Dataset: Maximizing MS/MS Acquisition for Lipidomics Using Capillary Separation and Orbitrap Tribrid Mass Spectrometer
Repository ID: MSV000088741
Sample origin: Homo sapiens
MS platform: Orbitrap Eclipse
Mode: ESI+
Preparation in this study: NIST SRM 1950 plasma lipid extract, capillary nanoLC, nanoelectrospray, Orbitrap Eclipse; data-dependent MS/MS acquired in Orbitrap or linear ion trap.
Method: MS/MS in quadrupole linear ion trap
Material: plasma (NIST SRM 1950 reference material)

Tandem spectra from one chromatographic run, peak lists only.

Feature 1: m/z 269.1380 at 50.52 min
- 54.8911: 344
- 56.0031: 140
- 56.9920: 340
- 59.0660: 69
- 68.9630: 78
- 71.0471: 179
- 88.0490: 73
- 99.0470: 999
- 100.0730: 470
- 102.9701: 58
- 158.0970: 127
- 200.1231: 89
- 227.9640: 142
- 252.9370: 65

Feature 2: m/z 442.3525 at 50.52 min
- 57.0480: 53
- 59.0320: 358
- 59.9990: 69
- 88.0580: 999
- 99.0391: 443
- 100.0000: 233
- 102.0780: 279
- 117.1281: 106
- 123.1330: 51
- 191.0241: 55
- 233.1710: 79
- 243.0450: 64
- 352.9330: 53
- 372.7120: 105

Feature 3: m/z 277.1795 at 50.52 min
- 56.9490: 626
- 149.0350: 493
- 157.1230: 220
- 157.9290: 209
- 162.0480: 170
- 164.9571: 183
- 166.0500: 197
- 184.0200: 189
- 200.0710: 171
- 208.0210: 161
- 221.9180: 285
- 236.1780: 999
- 249.9700: 296
- 261.0800: 211

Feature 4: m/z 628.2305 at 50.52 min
- 91.0691: 301
- 149.0140: 314
- 223.1150: 549
- 224.9640: 567
- 227.1441: 947
- 239.1040: 999
- 241.0210: 589
- 280.9950: 339
- 296.9181: 431
- 298.9180: 510
- 301.1461: 594
- 301.9521: 350
- 371.1650: 529
- 477.3790: 296

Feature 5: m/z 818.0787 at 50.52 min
- 184.1250: 729
- 202.9360: 218
- 299.0201: 372
- 341.2361: 286
- 355.0010: 333
- 357.0930: 351
- 384.7590: 440
- 426.4190: 223
- 426.8320: 517
- 441.8480: 215
- 511.0101: 222
- 537.8561: 471
- 553.1510: 999
- 758.0340: 544

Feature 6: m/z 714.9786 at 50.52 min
- 120.8731: 380
- 355.6821: 295
- 383.6610: 735
- 425.7220: 573
- 440.6700: 461
- 441.0470: 362
- 467.7370: 539
- 468.1731: 376
- 482.8020: 528
- 509.7160: 908
- 510.0820: 999
- 513.7850: 455
- 541.8860: 581
- 605.0240: 582

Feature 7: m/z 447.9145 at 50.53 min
- 72.9060: 102
- 74.9340: 127
- 91.9760: 102
- 98.9390: 999
- 148.9020: 214
- 208.8960: 743
- 210.8490: 175
- 307.7760: 153
- 320.7990: 193
- 344.1601: 151
- 360.0230: 482
- 361.0240: 380
- 361.9920: 450
- 430.0240: 109

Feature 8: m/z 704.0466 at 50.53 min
- 154.9920: 121
- 184.0301: 999
- 229.0141: 112
- 385.0810: 160
- 427.0700: 215
- 441.7600: 112
- 468.9041: 325
- 525.7930: 137
- 537.7010: 160
- 548.4861: 125
- 552.9241: 129
- 584.9830: 201
- 620.7170: 137
- 704.0540: 136

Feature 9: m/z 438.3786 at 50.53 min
- 88.0391: 469
- 89.0640: 943
- 133.0021: 973
- 194.9981: 298
- 239.0611: 999
- 267.9660: 334
- 282.7531: 360
- 307.2361: 405
- 311.8960: 363
- 356.3760: 281
- 359.7780: 607
- 377.9100: 273
- 420.7090: 438
- 421.4030: 360

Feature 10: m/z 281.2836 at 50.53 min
- 57.0120: 420
- 68.9840: 204
- 71.0540: 200
- 73.0260: 570
- 83.0970: 358
- 90.9070: 326
- 96.9820: 184
- 148.9551: 174
- 149.8450: 176
- 151.0210: 303
- 165.1070: 171
- 225.0050: 211
- 264.9020: 497
- 267.0140: 999

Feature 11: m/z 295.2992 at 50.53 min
- 57.0631: 74
- 73.0331: 226
- 91.0601: 229
- 225.0681: 999
- 227.0350: 179
- 228.9411: 24
- 249.1600: 22

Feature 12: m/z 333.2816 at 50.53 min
- 56.9660: 401
- 96.9650: 315
- 99.0491: 199
- 101.9661: 318
- 121.0981: 498
- 133.0050: 441
- 146.9990: 261
- 149.0380: 562
- 197.0060: 999
- 243.9571: 241
- 269.1480: 280
- 290.9990: 277
- 291.3120: 217
- 315.1390: 398

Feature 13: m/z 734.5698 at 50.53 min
- 69.0191: 53
- 86.0460: 66
- 88.1120: 119
- 97.1330: 46
- 110.9400: 41
- 184.0420: 999
- 185.0921: 201
- 455.3850: 48
- 482.5900: 42
- 498.7250: 42
- 524.9790: 49
- 596.6830: 47
- 616.4921: 50
- 629.8881: 49

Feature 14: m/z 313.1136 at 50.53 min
- 54.9170: 544
- 56.9841: 50
- 71.0510: 30
- 79.0280: 48
- 81.0920: 315
- 88.0761: 24
- 91.0770: 999
- 91.9820: 570
- 99.0960: 88
- 148.9320: 414
- 150.0280: 309
- 153.0310: 23
- 225.0721: 699
- 225.9920: 99

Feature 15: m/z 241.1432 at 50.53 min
- 54.9530: 517
- 57.0040: 999
- 68.9580: 609
- 81.0650: 418
- 83.0100: 910
- 85.0160: 272
- 97.0041: 432
- 105.0160: 467
- 111.0431: 388
- 113.9561: 278
- 123.1021: 295
- 135.0980: 277
- 157.0691: 358
- 223.0860: 438

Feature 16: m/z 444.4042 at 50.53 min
- 56.9211: 61
- 71.0001: 104
- 121.1361: 51
- 139.1270: 122
- 185.0880: 248
- 203.1440: 999
- 315.3250: 24

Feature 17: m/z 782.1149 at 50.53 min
- 86.0510: 27
- 88.1160: 313
- 183.8340: 69
- 184.1420: 999
- 426.8900: 28
- 469.0791: 25
- 510.7660: 48
- 525.9070: 101
- 552.9470: 210
- 557.8480: 20
- 584.6801: 41
- 585.0161: 91

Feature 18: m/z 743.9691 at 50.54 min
- 88.1241: 313
- 184.0280: 533
- 286.3091: 999
- 386.6971: 191
- 414.8510: 495
- 429.8941: 318
- 456.7820: 451
- 498.7941: 347
- 512.2340: 200
- 513.8060: 629
- 527.9800: 185
- 540.9410: 807
- 622.8550: 487
- 703.8460: 193

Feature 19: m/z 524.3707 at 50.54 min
- 88.1200: 30
- 102.0680: 86
- 104.1011: 563
- 109.1111: 30
- 125.0600: 51
- 184.0920: 999
- 299.0570: 36
- 324.9720: 30
- 341.1310: 63
- 358.9260: 53
- 398.9451: 38
- 506.2851: 83
- 506.8020: 60
- 524.3641: 711

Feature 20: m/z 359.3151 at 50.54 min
- 54.9400: 102
- 56.9800: 99
- 81.0320: 72
- 85.1070: 45
- 94.9231: 36
- 97.0440: 58
- 99.0220: 999
- 100.0930: 411
- 225.0671: 39
- 225.9980: 50
- 269.9210: 72
- 270.2960: 72
- 340.9961: 63
- 341.4041: 67

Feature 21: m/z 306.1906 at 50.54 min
- 54.9420: 40
- 73.0060: 95
- 88.0920: 600
- 99.0061: 999
- 104.8701: 38
- 111.0981: 40
- 113.0600: 69
- 123.1450: 50
- 162.1510: 34
- 191.0580: 44
- 200.8170: 78
- 219.9301: 53
- 264.1550: 63
- 288.0290: 65

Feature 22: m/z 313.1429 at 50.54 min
- 55.0061: 465
- 56.9260: 377
- 91.0881: 612
- 91.9830: 385
- 93.0431: 256
- 97.0870: 203
- 121.1110: 481
- 139.0721: 999
- 149.0661: 718
- 185.1410: 381
- 203.1440: 965
- 225.0571: 248
- 226.0910: 575
- 227.0580: 233

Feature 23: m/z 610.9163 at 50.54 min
- 166.9740: 114
- 221.0431: 173
- 239.0340: 234
- 240.0880: 105
- 284.9171: 220
- 286.0571: 136
- 299.0291: 112
- 300.0410: 178
- 355.0270: 633
- 356.0410: 999
- 426.6760: 132
- 468.8460: 89
- 510.7430: 110
- 515.0090: 94

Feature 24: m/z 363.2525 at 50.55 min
- 56.8931: 120
- 57.9290: 56
- 59.9341: 26
- 71.0031: 21
- 88.1101: 999
- 102.1151: 558
- 145.9410: 35
- 148.9280: 161
- 149.8620: 67
- 192.1170: 31
- 262.0341: 24
- 278.2971: 23
- 303.9870: 27
- 336.0471: 21

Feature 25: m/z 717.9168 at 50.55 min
- 88.0730: 999
- 183.9720: 530
- 358.2010: 177
- 358.7740: 222
- 429.8100: 294
- 430.9140: 183
- 456.2230: 189
- 471.7071: 379
- 486.8951: 210
- 497.8541: 235
- 525.9050: 405
- 540.8690: 212
- 609.7860: 215
- 689.4350: 174

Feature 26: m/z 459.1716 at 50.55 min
- 72.9680: 558
- 149.0030: 857
- 151.0331: 272
- 166.9521: 639
- 168.9230: 240
- 221.0181: 513
- 223.1450: 286
- 225.0111: 999
- 227.0861: 579
- 239.2100: 460
- 241.0781: 571
- 297.1800: 357
- 299.2101: 328
- 301.0910: 957

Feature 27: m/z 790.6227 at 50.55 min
- 86.0571: 24
- 127.1410: 22
- 133.1770: 40
- 142.0310: 45
- 184.0460: 999
- 185.0601: 250
- 186.0571: 109
- 345.1430: 24
- 566.3090: 29
- 607.5130: 43
- 649.4870: 51
- 649.9090: 23
- 754.9390: 28
- 772.8810: 24

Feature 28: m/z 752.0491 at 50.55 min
- 81.0870: 89
- 88.0630: 999
- 88.9501: 111
- 102.0420: 450
- 118.9610: 72
- 165.9100: 87
- 269.2981: 77
- 372.7260: 80
- 392.1480: 61
- 441.8151: 132
- 540.7740: 67
- 582.3060: 156
- 631.8021: 80
- 698.7581: 90

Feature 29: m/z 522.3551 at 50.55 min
- 102.1150: 281
- 104.1421: 471
- 184.0300: 999
- 206.8640: 43
- 223.1720: 105
- 244.9680: 64
- 285.1290: 41
- 286.3460: 66
- 324.2381: 54
- 369.8060: 45
- 417.3070: 40
- 458.7230: 53
- 473.2100: 47
- 504.3251: 82

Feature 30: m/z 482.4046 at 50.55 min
- 56.8900: 199
- 88.0511: 429
- 88.9841: 580
- 133.0810: 551
- 142.0950: 373
- 176.9231: 182
- 270.1280: 211
- 283.2090: 999
- 336.9561: 183
- 354.6940: 226
- 370.8280: 235
- 398.9300: 192
- 422.1181: 298
- 465.3470: 275
